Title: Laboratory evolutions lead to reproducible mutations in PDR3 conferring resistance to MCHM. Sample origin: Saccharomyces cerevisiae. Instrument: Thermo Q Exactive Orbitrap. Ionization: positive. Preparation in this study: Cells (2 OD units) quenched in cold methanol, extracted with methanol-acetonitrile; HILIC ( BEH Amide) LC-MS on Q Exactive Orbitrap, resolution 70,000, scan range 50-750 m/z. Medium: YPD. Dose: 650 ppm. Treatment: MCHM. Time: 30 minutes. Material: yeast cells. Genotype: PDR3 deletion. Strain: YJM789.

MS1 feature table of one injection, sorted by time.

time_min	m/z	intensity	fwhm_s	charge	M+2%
0.93	155.107	7.5e4	4	-	-
0.95	172.072	1.5e6	4	-	-
0.95	164.057	1.1e6	5	-	-
0.95	210.113	6.0e5	6	-	-
0.95	141.999	3.6e5	4	-	-
0.95	186.039	2.2e5	4	-	-
0.95	268.166	2.0e5	6	-	-
0.95	269.150	1.7e5	6	-	-
0.95	151.087	1.4e5	22	-	-
0.95	82.946	1.3e5	21	-	-
0.95	418.146	1.1e5	5	-	-
0.95	112.520	1.0e5	7	-	-
0.95	137.096	8.5e4	7	-	-
0.95	239.139	8.5e4	11	-	-
0.96	282.120	9.5e5	4	-	-
0.96	303.057	2.1e5	6	-	-
0.96	247.093	1.7e5	4	-	-
0.96	254.150	1.5e5	14	-	-
0.96	390.249	1.1e5	12	-	-
0.96	390.212	9.3e4	13	-	-
0.96	238.144	8.3e4	4	-	-
0.96	187.072	8.0e4	3	-	-
0.97	259.093	1.6e6	6	1	20
0.97	96.045	7.1e5	4	-	-
0.97	205.064	4.4e5	5	-	-
0.97	272.161	1.9e5	6	-	-
0.97	141.066	1.3e5	6	-	-
0.97	220.101	1.2e5	3	-	-
0.97	269.075	9.9e4	3	-	-
0.99	217.082	7.7e5	5	-	-
0.99	277.103	4.3e5	6	-	-
0.99	169.061	3.7e5	4	-	-
0.99	299.085	1.6e5	5	-	-
0.99	261.046	1.5e5	4	-	-
0.99	136.076	1.3e5	9	-	-
1.00	196.097	2.0e6	4	1	-
1.00	154.086	5.8e5	8	-	-
1.00	440.214	5.7e5	6	-	-
1.00	216.098	4.2e5	5	-	-
1.00	186.088	3.4e5	4	-	-
1.00	493.229	2.4e5	7	-	-
1.00	462.196	2.3e5	5	-	-
1.00	121.975	1.3e5	25	-	-
1.00	142.123	1.2e5	4	-	-
1.00	283.175	1.0e5	5	-	-
1.00	239.225	1.0e5	14	-	-
1.00	570.457	9.8e4	6	-	-
1.00	242.114	9.5e4	4	-	-
1.00	244.191	7.0e4	7	-	-
1.01	81.045	1.6e6	35	-	-
1.01	59.074	1.4e6	2	-	-
1.01	313.176	7.1e5	4	-	-
1.01	360.192	4.8e5	3	-	-
1.01	184.108	2.2e5	3	-	-
1.01	245.136	1.7e5	24	-	-
1.01	104.071	1.7e5	4	-	-
1.01	228.958	1.1e5	5	-	-
1.01	222.113	1.1e5	4	-	-
1.01	166.098	8.6e4	7	-	-
1.03	119.084	2.1e6	6	1	-
1.03	219.207	8.5e5	5	-	-
1.03	245.161	5.6e5	5	-	-
1.03	199.087	3.3e5	2	-	-
1.03	263.197	2.9e5	4	-	-
1.03	273.121	2.7e5	6	-	-
1.03	70.066	2.7e5	22	-	-
1.03	321.202	2.5e5	5	-	-
1.03	112.520	2.2e5	7	-	-
1.03	284.080	2.2e5	6	-	-
1.03	743.223	1.8e5	7	-	-
1.03	198.027	1.7e5	4	-	-
1.03	65.014	1.5e5	25	-	-
1.03	252.007	1.5e5	4	-	-
1.03	532.291	1.4e5	11	-	-
1.03	86.061	1.1e5	10	-	-
1.03	275.139	9.9e4	4	-	-
1.04	138.091	2.5e6	2	-	-
1.04	90.507	5.8e5	7	-	-
1.04	537.169	5.5e5	4	-	-
1.04	332.097	4.3e5	4	-	-
1.04	138.043	3.8e5	4	-	-
1.04	236.163	3.6e5	3	-	-
1.04	408.149	3.2e5	4	-	-
1.04	174.113	2.6e5	5	-	-
1.04	270.085	2.2e5	4	-	-
1.04	258.145	1.8e5	3	-	-
1.04	343.161	1.7e5	10	-	-
1.04	302.196	1.6e5	27	-	-
1.04	191.176	1.5e5	3	-	-
1.04	178.073	1.5e5	5	-	-
1.04	207.159	1.4e5	24	-	-
1.04	443.298	1.4e5	7	-	-
1.04	120.102	1.3e5	8	-	-
1.04	151.097	1.2e5	18	-	-
1.04	149.071	1.1e5	8	-	-
1.04	234.016	7.7e4	4	-	-
1.05	88.076	1.2e6	35	-	-
1.05	245.077	6.8e5	6	-	-
1.05	307.044	6.3e5	4	-	-
1.05	455.214	5.7e5	6	-	-
